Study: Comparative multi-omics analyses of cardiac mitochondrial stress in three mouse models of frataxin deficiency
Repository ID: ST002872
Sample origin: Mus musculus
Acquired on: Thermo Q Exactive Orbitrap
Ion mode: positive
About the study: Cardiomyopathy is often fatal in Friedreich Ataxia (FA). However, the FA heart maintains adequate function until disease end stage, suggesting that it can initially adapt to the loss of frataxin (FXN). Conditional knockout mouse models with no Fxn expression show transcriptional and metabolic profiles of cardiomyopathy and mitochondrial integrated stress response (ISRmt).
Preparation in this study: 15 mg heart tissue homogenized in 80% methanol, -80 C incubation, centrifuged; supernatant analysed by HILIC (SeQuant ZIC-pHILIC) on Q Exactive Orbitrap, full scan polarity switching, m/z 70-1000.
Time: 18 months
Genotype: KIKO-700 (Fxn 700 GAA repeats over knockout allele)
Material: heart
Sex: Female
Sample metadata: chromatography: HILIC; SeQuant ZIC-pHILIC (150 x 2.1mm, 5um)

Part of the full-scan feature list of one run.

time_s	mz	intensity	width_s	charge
649	683.091	8.3e4	7	2
649	337.197	7.2e4	16	-
649	322.107	5.9e4	9	-
649	225.196	5.5e4	27	-
649	368.157	5.4e4	13	-
649	170.040	5.2e4	16	-
649	77.036	4.4e4	12	-
649	298.088	4.3e4	10	-
649	216.087	4.2e4	9	-
649	210.076	4.2e4	12	-
649	166.027	3.8e4	5	-
649	178.123	3.3e4	7	-
650	87.055	3.5e5	11	-
650	228.098	3.3e5	12	-
650	233.113	2.0e5	11	-
650	428.037	1.2e5	11	-
650	130.061	1.1e5	25	-
650	213.094	8.6e4	12	-
650	737.614	8.0e4	9	2
650	248.124	7.6e4	10	-
650	724.083	7.3e4	10	-
650	134.058	6.8e4	10	-
650	136.022	6.5e4	17	-
650	175.108	6.5e4	16	-
650	227.125	6.4e4	15	-
650	831.154	6.1e4	10	-
650	74.024	5.8e4	11	-
650	172.116	5.8e4	20	-
650	140.034	5.5e4	20	-
650	172.072	5.2e4	18	-
650	351.535	5.0e4	10	-
650	259.191	4.9e4	12	-
650	114.073	4.0e4	6	-
650	282.118	3.8e4	15	-
652	276.066	3.2e5	9	-
652	73.788	2.8e5	7	-
652	675.102	2.1e5	10	2
652	231.098	2.1e5	17	-
652	371.551	1.3e5	6	-
652	230.096	1.3e5	16	-
652	164.082	1.0e5	18	-
652	122.086	8.2e4	17	-
652	227.109	7.4e4	7	-
652	524.058	7.0e4	10	-
652	148.097	6.9e4	21	-
652	161.092	6.3e4	16	-
652	320.146	5.9e4	11	-
652	154.017	5.3e4	9	-
652	302.135	5.3e4	12	-
652	235.051	5.3e4	9	-
652	114.072	5.3e4	11	-
652	156.070	5.1e4	6	-
652	124.052	4.6e4	16	-
652	153.102	4.4e4	11	-
652	193.144	4.1e4	22	-
653	210.088	2.3e5	11	-
653	239.139	1.5e5	22	-
653	323.181	1.5e5	12	-
653	163.071	1.3e5	12	-
653	288.119	1.1e5	13	-
653	246.156	9.1e4	15	-
653	329.193	6.1e4	11	-
653	244.166	5.9e4	10	-
653	123.060	5.7e4	7	-
653	234.087	5.5e4	15	-
653	174.076	4.6e4	20	-
653	103.131	3.0e4	7	-
654	148.061	2.8e5	12	-
654	320.091	1.6e5	9	-
654	333.169	1.4e5	16	-
654	155.043	1.4e5	15	-
654	879.173	1.1e5	7	-
654	181.108	1.0e5	10	-
654	198.053	1.0e5	11	-
654	249.096	8.4e4	6	-
654	168.077	8.1e4	29	-
654	157.074	7.1e4	15	-
654	228.111	6.7e4	10	-
654	140.082	6.6e4	26	-
654	364.117	6.3e4	16	-
654	175.119	6.2e4	15	-
654	241.155	6.1e4	20	-
654	153.077	5.6e4	24	-
654	346.161	5.5e4	9	-
654	301.187	4.8e4	6	-
654	165.066	4.5e4	12	-
654	156.138	4.4e4	30	-
654	154.086	4.4e4	13	-
654	183.062	4.3e4	11	-
654	164.137	4.1e4	17	-
654	180.077	3.9e4	9	-
654	163.075	3.8e4	7	-
654	168.069	3.6e4	16	-
654	197.092	3.4e4	13	-
654	284.080	3.3e4	7	-
654	140.045	2.9e4	17	-
655	238.045	2.6e5	7	-
655	272.172	2.2e5	10	-
655	537.223	1.3e5	12	1
655	212.087	1.1e5	7	-
655	234.077	9.7e4	13	-
655	114.063	8.9e4	13	-
655	329.149	7.3e4	13	-
655	270.148	6.8e4	16	-
655	78.044	6.2e4	12	-
655	199.057	5.5e4	11	-
655	269.136	5.4e4	9	-
655	200.068	3.8e4	6	-
655	202.108	3.7e4	6	-
655	332.146	3.5e4	17	-
657	150.076	1.6e5	12	-
657	365.105	1.1e5	12	-
657	88.039	1.0e5	19	-
657	323.145	9.8e4	13	-
657	290.135	9.2e4	11	-
657	298.097	9.1e4	23	-
657	261.159	7.7e4	10	-
657	469.071	7.2e4	17	-
657	248.135	5.7e4	10	-
657	435.161	4.3e4	9	-
657	141.102	4.1e4	7	-
657	189.087	3.9e4	10	-
658	198.085	3.5e5	7	-
658	250.093	2.0e5	17	-
658	637.136	1.8e5	6	-
658	563.127	1.4e5	8	-
658	688.116	1.4e5	7	-
658	309.166	1.3e5	15	-
658	269.115	1.1e5	10	2
658	392.034	8.9e4	5	-
658	495.068	6.7e4	6	-
658	237.054	6.5e4	9	-
658	327.008	4.0e4	9	-
658	113.035	4.0e4	24	-
659	204.123	3.0e5	5	-
659	213.051	1.3e5	11	-
659	198.011	1.2e5	16	-
659	132.072	9.5e4	15	-
659	79.029	8.8e4	201	-
659	262.142	7.1e4	11	-
659	445.072	5.9e4	5	-
659	473.120	5.5e4	9	-
659	163.116	4.9e4	9	-
659	487.065	4.4e4	17	-
659	610.184	3.4e4	6	-
660	114.055	1.8e5	28	-
660	333.569	1.6e5	8	2
660	351.199	1.4e5	13	-
660	164.092	1.3e5	16	-
660	141.066	1.3e5	36	-
660	541.148	1.1e5	8	-
660	362.102	8.5e4	10	-
660	164.074	7.8e4	18	-
660	420.332	4.2e4	12	-
661	137.065	2.7e5	15	-
661	130.098	9.7e4	14	-
661	718.118	6.7e4	17	-
661	387.190	5.9e4	6	-
661	181.097	4.1e4	6	-
661	401.152	3.7e4	8	-
661	461.130	3.6e4	6	-
663	275.124	1.2e5	12	-
663	70.065	1.0e5	17	-
663	252.108	8.8e4	18	-
663	160.073	7.8e4	12	-
663	74.012	7.2e4	13	-
663	160.062	5.7e4	11	-
663	216.087	5.4e4	7	-
663	870.229	4.4e4	8	-
663	173.129	4.0e4	8	-
663	759.222	3.9e4	7	-
664	523.166	1.6e5	16	1
664	133.097	1.2e5	16	-
664	204.087	6.2e4	17	-
664	411.066	5.0e4	16	-
664	74.125	4.5e4	6	-
664	202.071	4.1e4	8	-
664	75.055	4.0e4	7	-
665	97.028	2.4e5	14	-
665	115.087	2.4e5	23	-
665	74.013	2.1e5	14	-
665	136.057	9.3e4	13	-
665	142.050	5.4e4	14	-
665	430.061	4.9e4	13	-
665	733.081	4.4e4	14	-
665	262.103	4.1e4	10	-
666	717.116	2.3e5	18	-
666	176.111	2.2e5	14	-
666	77.236	1.9e5	12	-
666	77.234	7.4e4	11	-
666	144.138	4.3e4	8	-
667	220.082	2.2e5	16	-
667	87.016	1.9e5	16	-
667	238.092	1.4e5	17	-
667	176.114	1.1e5	14	-
667	137.059	1.0e5	22	-
667	155.082	7.9e4	237	-
667	184.057	7.4e4	13	-
667	158.093	7.3e4	16	-
667	111.092	6.8e4	26	-
